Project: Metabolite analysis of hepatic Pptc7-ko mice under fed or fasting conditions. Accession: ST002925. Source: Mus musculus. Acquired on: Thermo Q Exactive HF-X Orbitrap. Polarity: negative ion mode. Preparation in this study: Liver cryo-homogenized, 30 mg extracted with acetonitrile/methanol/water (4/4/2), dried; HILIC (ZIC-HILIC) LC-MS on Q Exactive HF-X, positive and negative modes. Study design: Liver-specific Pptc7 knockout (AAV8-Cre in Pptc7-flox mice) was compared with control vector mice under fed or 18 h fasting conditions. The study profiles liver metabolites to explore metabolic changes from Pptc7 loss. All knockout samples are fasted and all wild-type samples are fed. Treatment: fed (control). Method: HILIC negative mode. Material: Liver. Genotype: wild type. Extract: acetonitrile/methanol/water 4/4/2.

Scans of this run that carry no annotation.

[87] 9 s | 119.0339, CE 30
59.0128 [0.023] | 61.9873 [0.238] | 77.0387 [0.031] | 79.9563 [1.000] | 93.0337 [0.032] | 94.0288 [0.040]

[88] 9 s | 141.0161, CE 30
59.0127 [1.000]

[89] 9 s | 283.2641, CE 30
282.9561 [0.006] | 283.1103 [0.011] | 283.2642 [1.000]

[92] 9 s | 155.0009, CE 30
59.0127 [1.000] | 136.9358 [0.033]

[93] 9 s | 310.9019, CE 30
274.8807 [1.000] | 292.8912 [0.570]

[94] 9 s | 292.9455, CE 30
232.9242 [0.135] | 274.8806 [1.000]

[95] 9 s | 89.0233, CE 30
60.9919 [0.007] | 62.0024 [0.006] | 71.0127 [0.020] | 87.0077 [0.012] | 89.0233 [1.000]

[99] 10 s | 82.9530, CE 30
66.9581 [0.035] | 82.9531 [1.000]

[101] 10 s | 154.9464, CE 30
59.0127 [1.000] | 136.9358 [0.029] | 154.9465 [0.415]

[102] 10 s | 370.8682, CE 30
274.8803 [0.016] | 292.8913 [0.017] | 334.8460 [0.005] | 352.8578 [0.219] | 370.8684 [1.000]

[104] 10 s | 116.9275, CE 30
99.9247 [0.099] | 116.9275 [1.000]

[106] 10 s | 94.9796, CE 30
76.9691 [1.000] | 79.9564 [0.036] | 94.9797 [0.558]

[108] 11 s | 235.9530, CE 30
59.0127 [0.244] | 61.9872 [1.000] | 191.9830 [0.026] | 217.9090 [0.178]

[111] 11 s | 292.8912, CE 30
232.9243 [0.142] | 274.8807 [1.000] | 292.8912 [0.234]

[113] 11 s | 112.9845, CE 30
68.9946 [1.000] | 112.9845 [0.092]

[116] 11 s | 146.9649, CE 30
61.9873 [1.000]

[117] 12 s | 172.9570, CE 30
154.9465 [1.000] | 172.9572 [0.136]

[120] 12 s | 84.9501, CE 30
57.9923 [0.006] | 68.9552 [0.030] | 84.9501 [1.000]

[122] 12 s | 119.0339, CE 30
61.9872 [0.209] | 65.9975 [0.021] | 76.0357 [0.020] | 79.9563 [1.000] | 93.0335 [0.028] | 94.0287 [0.042]

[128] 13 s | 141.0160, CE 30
59.0127 [1.000]

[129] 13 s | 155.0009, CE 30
59.0127 [1.000] | 136.9357 [0.034]

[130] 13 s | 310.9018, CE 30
274.8808 [1.000] | 292.8914 [0.573]

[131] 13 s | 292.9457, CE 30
232.9245 [0.147] | 274.8809 [1.000]

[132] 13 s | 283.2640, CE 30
283.1103 [0.013] | 283.2641 [1.000]

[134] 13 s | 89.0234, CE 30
60.9920 [0.006] | 71.0127 [0.017] | 87.0076 [0.021] | 89.0234 [1.000]

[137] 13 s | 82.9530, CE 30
66.9582 [0.038] | 82.9531 [1.000]

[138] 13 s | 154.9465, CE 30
59.0127 [1.000] | 136.9358 [0.030] | 154.9465 [0.407]

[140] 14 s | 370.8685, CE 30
274.8806 [0.012] | 292.8915 [0.018] | 334.8455 [0.005] | 352.8581 [0.238] | 370.8687 [1.000]

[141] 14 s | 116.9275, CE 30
99.9248 [0.098] | 116.9276 [1.000]

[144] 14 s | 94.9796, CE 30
76.9689 [1.000] | 79.9562 [0.041] | 94.9796 [0.556]

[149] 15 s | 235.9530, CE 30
59.0127 [0.242] | 61.9872 [1.000] | 191.9829 [0.028] | 217.9093 [0.178]

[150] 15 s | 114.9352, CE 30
59.0126 [0.006] | 71.0127 [0.007] | 71.0491 [0.016] | 97.9302 [0.027] | 114.9351 [1.000]

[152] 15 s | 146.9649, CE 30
61.9872 [1.000] | 146.9650 [0.021]

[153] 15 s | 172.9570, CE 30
154.9464 [1.000] | 172.9571 [0.138]

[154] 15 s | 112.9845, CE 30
68.9571 [0.021] | 68.9946 [1.000] | 112.9845 [0.079]

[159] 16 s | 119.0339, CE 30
59.0127 [0.022] | 61.9873 [0.196] | 79.9563 [1.000] | 93.0336 [0.027] | 94.0289 [0.039]

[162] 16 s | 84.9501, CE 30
68.9552 [0.031] | 84.9501 [1.000]

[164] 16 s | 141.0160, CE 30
59.0127 [1.000]

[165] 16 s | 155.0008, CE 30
59.0127 [1.000] | 136.9358 [0.036]

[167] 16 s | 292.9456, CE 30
232.9243 [0.141] | 274.8807 [1.000]

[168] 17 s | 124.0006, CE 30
79.9563 [1.000]

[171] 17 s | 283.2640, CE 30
282.9558 [0.006] | 283.1106 [0.012] | 283.2641 [1.000]

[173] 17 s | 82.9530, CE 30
66.9581 [0.033] | 82.9531 [1.000]

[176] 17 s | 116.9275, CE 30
99.9247 [0.098] | 116.9276 [1.000]

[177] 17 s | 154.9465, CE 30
59.0127 [1.000] | 136.9358 [0.033] | 154.9465 [0.377]

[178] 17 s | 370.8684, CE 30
274.8803 [0.016] | 292.8914 [0.019] | 334.8446 [0.007] | 352.8578 [0.214] | 370.8684 [1.000]

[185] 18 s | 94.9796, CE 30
76.9690 [1.000] | 79.9564 [0.042] | 94.9797 [0.558]

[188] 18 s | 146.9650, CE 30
61.9872 [1.000] | 146.9650 [0.025]

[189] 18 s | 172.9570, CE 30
154.9464 [1.000] | 172.9571 [0.140]

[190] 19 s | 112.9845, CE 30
68.9947 [1.000] | 112.9845 [0.075]

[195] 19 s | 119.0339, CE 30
59.0128 [0.031] | 61.9872 [0.219] | 79.9563 [1.000] | 85.8846 [0.021] | 93.0336 [0.041] | 94.0289 [0.048]

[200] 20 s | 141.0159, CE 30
59.0127 [1.000]

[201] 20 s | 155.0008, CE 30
59.0127 [1.000] | 136.9358 [0.034]

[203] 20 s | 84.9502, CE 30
68.9552 [0.031] | 84.9502 [1.000]

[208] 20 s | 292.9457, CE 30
232.9244 [0.132] | 274.8809 [1.000]

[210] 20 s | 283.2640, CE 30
283.1103 [0.011] | 283.2640 [1.000]

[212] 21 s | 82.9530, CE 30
66.9582 [0.035] | 82.9531 [1.000]

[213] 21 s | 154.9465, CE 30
59.0128 [1.000] | 136.9358 [0.029] | 154.9465 [0.370]

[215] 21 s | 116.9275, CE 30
99.9248 [0.099] | 116.9276 [1.000]

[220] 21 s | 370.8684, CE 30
274.8806 [0.016] | 292.8915 [0.018] | 334.8448 [0.006] | 352.8578 [0.235] | 370.8684 [1.000]

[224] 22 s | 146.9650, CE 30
61.9872 [1.000] | 146.9651 [0.024]

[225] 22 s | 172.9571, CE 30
154.9465 [1.000] | 172.9572 [0.141]

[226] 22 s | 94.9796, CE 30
76.9689 [1.000] | 79.9563 [0.035] | 94.9796 [0.576]

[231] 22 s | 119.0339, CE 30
61.9873 [0.213] | 77.0382 [0.021] | 79.9563 [1.000] | 93.0334 [0.027] | 94.0288 [0.037] | 98.0482 [0.023]

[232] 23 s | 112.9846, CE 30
68.9947 [1.000] | 112.9845 [0.088]

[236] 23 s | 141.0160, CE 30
59.0127 [1.000] | 141.0200 [0.044]

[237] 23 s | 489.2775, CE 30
283.1103 [1.000]

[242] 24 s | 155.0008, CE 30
59.0127 [1.000] | 136.9358 [0.031]

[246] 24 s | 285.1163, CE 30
269.0845 [0.006] | 285.1164 [1.000]

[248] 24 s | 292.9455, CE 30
232.9243 [0.127] | 274.8808 [1.000]

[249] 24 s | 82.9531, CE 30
66.9581 [0.036] | 82.9531 [1.000]

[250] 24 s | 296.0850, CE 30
61.9872 [0.053] | 79.9563 [0.122] | 234.9207 [0.022] | 235.9193 [0.076] | 275.8798 [0.028] | 277.8767 [1.000]

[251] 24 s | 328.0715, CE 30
80.9641 [0.081] | 188.1108 [1.000] | 328.0715 [0.174]

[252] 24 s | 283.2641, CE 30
282.9560 [0.006] | 283.0623 [0.006] | 283.1105 [0.056] | 283.2641 [1.000]

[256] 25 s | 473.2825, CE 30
457.2497 [0.005] | 473.2821 [1.000]

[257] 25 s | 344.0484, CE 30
204.0880 [1.000] | 344.0483 [0.066]

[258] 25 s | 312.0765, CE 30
63.9435 [0.056] | 80.9640 [0.023] | 126.1277 [0.062] | 172.1335 [0.500] | 188.1107 [1.000] | 220.0830 [0.212] | 275.8802 [0.580] | 276.8772 [0.023] | 293.8909 [0.335]

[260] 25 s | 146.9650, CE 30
57.9745 [0.020] | 61.9872 [1.000] | 146.9649 [0.023]

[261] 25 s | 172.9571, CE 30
154.9465 [1.000] | 172.9572 [0.137]

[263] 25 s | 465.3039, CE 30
96.9591 [0.203] | 465.3041 [1.000]

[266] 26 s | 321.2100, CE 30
96.9591 [0.081] | 321.2104 [1.000]

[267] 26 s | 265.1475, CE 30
96.9591 [0.165] | 265.1478 [1.000]

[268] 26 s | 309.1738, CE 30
96.9591 [0.053] | 309.1740 [1.000]

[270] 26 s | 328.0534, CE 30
80.9641 [0.053] | 188.1108 [0.730] | 204.0881 [1.000] | 236.0603 [0.073]

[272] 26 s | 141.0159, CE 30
58.9831 [0.021] | 59.0127 [1.000]

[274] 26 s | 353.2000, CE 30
96.9590 [0.039] | 353.2000 [1.000]

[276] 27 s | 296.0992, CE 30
126.1278 [0.151] | 172.1335 [1.000]

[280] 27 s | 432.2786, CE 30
96.9591 [0.207] | 432.2787 [1.000]

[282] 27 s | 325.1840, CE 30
183.0103 [0.008] | 325.1840 [1.000]

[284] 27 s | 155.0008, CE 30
59.0127 [1.000] | 136.9357 [0.029]

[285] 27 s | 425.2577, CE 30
96.9590 [0.038] | 251.0017 [0.010] | 340.2028 [0.014] | 368.2350 [0.007] | 425.2577 [1.000]

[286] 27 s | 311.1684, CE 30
183.0105 [0.008] | 274.8807 [0.045] | 292.8913 [0.021] | 311.1684 [1.000]

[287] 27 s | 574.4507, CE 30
336.2214 [0.012] | 350.2373 [0.007] | 574.4512 [1.000]

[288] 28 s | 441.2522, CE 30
96.9590 [0.034] | 441.2523 [1.000]

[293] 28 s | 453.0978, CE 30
79.9563 [0.156] | 80.9641 [0.202] | 96.9591 [0.501] | 255.2328 [0.184] | 261.0498 [0.272] | 268.0259 [0.251] | 275.0654 [0.438] | 277.0604 [0.717] | 330.9497 [0.460] | 436.8045 [1.000]

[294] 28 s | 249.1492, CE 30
205.1593 [0.054] | 249.1494 [1.000]

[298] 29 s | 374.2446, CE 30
374.2446 [1.000]

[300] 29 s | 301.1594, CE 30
217.0717 [0.060] | 283.0637 [0.005] | 283.2062 [0.007] | 285.1343 [0.035] | 286.1361 [0.053] | 301.1606 [1.000]

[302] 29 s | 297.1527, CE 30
57.9745 [0.014] | 59.9704 [0.011] | 149.0086 [0.011] | 167.9588 [0.039] | 188.1108 [0.102] | 189.1144 [0.279] | 253.1231 [0.038] | 264.9848 [0.012] | 281.0159 [0.023] | 297.1528 [1.000]

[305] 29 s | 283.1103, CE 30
283.1103 [1.000] | 283.2640 [0.032]

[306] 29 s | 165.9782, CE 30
134.0060 [0.018] | 165.9783 [1.000]

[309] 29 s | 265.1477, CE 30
96.9591 [0.155] | 208.0735 [0.008] | 265.1478 [1.000]

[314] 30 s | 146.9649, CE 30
61.9872 [1.000] | 146.9650 [0.023]

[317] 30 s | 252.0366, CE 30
79.9563 [0.086] | 128.0707 [1.000] | 188.1107 [0.023]

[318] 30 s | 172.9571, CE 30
93.0335 [0.032] | 154.9465 [1.000] | 172.9571 [0.139]

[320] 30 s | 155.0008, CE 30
59.0127 [1.000] | 136.9358 [0.069]

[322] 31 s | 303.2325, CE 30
303.2328 [1.000]

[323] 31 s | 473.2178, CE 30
59.0127 [1.000] | 94.9795 [0.058] | 299.2012 [0.024]

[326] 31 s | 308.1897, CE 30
79.9563 [0.016] | 80.9641 [0.012] | 87.0077 [0.005] | 96.9589 [0.007] | 165.9781 [0.011] | 167.9738 [0.011] | 246.1940 [0.021] | 290.1842 [0.017] | 308.1898 [1.000]

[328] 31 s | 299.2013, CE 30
299.2014 [1.000]

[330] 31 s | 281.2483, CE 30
173.1368 [0.008] | 281.2484 [1.000]

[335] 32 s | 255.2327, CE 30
254.9689 [0.009] | 255.2327 [1.000]

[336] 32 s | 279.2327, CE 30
261.2219 [0.006] | 279.2327 [1.000]

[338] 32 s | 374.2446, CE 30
124.0065 [0.063] | 374.2447 [1.000]

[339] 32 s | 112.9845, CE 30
68.9946 [1.000] | 112.9846 [0.065]

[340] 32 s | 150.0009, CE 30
149.8823 [0.006] | 150.0011 [1.000]

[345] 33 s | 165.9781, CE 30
134.0060 [0.017] | 165.9783 [1.000]

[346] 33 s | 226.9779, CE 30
68.9946 [0.271] | 112.9846 [1.000]
